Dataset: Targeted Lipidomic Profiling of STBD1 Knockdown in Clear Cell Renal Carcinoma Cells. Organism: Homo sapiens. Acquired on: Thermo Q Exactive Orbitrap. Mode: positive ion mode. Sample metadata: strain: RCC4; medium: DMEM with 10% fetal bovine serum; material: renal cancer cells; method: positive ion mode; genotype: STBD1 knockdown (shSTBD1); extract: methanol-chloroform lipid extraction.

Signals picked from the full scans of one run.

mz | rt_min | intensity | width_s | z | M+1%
806.6032 | 12.76 | 2.9e4 | 13 | - | -
243.9417 | 12.76 | 2.6e4 | 41 | - | -
803.7022 | 12.76 | 2.4e4 | 10 | - | -
571.5515 | 12.76 | 2.1e4 | 21 | - | -
671.5591 | 12.79 | 4.9e5 | 8 | 1 | 48
721.5966 | 12.79 | 8.2e4 | 8 | - | -
666.6044 | 12.79 | 4.9e4 | 6 | - | -
703.5023 | 12.79 | 4.5e4 | 8 | - | -
850.6709 | 12.79 | 3.7e4 | 10 | - | -
605.5519 | 12.79 | 3.1e4 | 11 | - | -
690.6482 | 12.79 | 2.2e4 | 13 | - | -
661.5175 | 12.82 | 4.0e5 | 8 | 1 | 43
1268.0990 | 12.82 | 8.2e4 | 6 | 1 | 109
713.5311 | 12.82 | 6.9e4 | 8 | - | -
818.6638 | 12.82 | 6.1e4 | 24 | - | -
870.6958 | 12.84 | 4.3e5 | 23 | 1 | 59
838.6863 | 12.84 | 2.4e5 | 11 | 1 | 31
848.6937 | 12.84 | 1.1e5 | 10 | 1 | 57
658.6118 | 12.84 | 1.1e5 | 6 | 1 | 47
905.6703 | 12.84 | 9.5e4 | 16 | 1 | 51
636.6300 | 12.84 | 8.2e4 | 6 | 1 | 47
892.6778 | 12.84 | 7.2e4 | 21 | 1 | 61
895.6424 | 12.84 | 3.8e4 | 13 | - | -
973.6580 | 12.84 | 3.1e4 | 13 | 1 | 64
772.2755 | 12.87 | 7.1e4 | 6 | 1 | 64
920.7101 | 12.87 | 4.4e4 | 21 | - | -
655.6877 | 12.90 | 8.3e4 | 8 | - | -
453.1683 | 12.90 | 2.1e4 | 10 | - | -
822.6783 | 12.92 | 3.5e5 | 8 | 1 | 57
844.6806 | 12.92 | 3.0e5 | 24 | 1 | 59
800.6982 | 12.92 | 1.3e5 | 7 | - | -
717.6466 | 12.92 | 5.5e4 | 7 | - | -
866.6619 | 12.92 | 5.4e4 | 23 | - | -
894.6939 | 12.95 | 4.7e4 | 16 | 1 | 48
786.6373 | 12.95 | 3.0e4 | 18 | - | -
976.7666 | 12.98 | 5.1e5 | 7 | 1 | 62
692.6668 | 12.98 | 4.6e5 | 8 | 1 | 53
749.7499 | 12.98 | 4.2e5 | 8 | 1 | 52
998.7486 | 12.98 | 3.4e5 | 7 | 1 | 60
735.7340 | 12.98 | 3.4e5 | 8 | 1 | 57
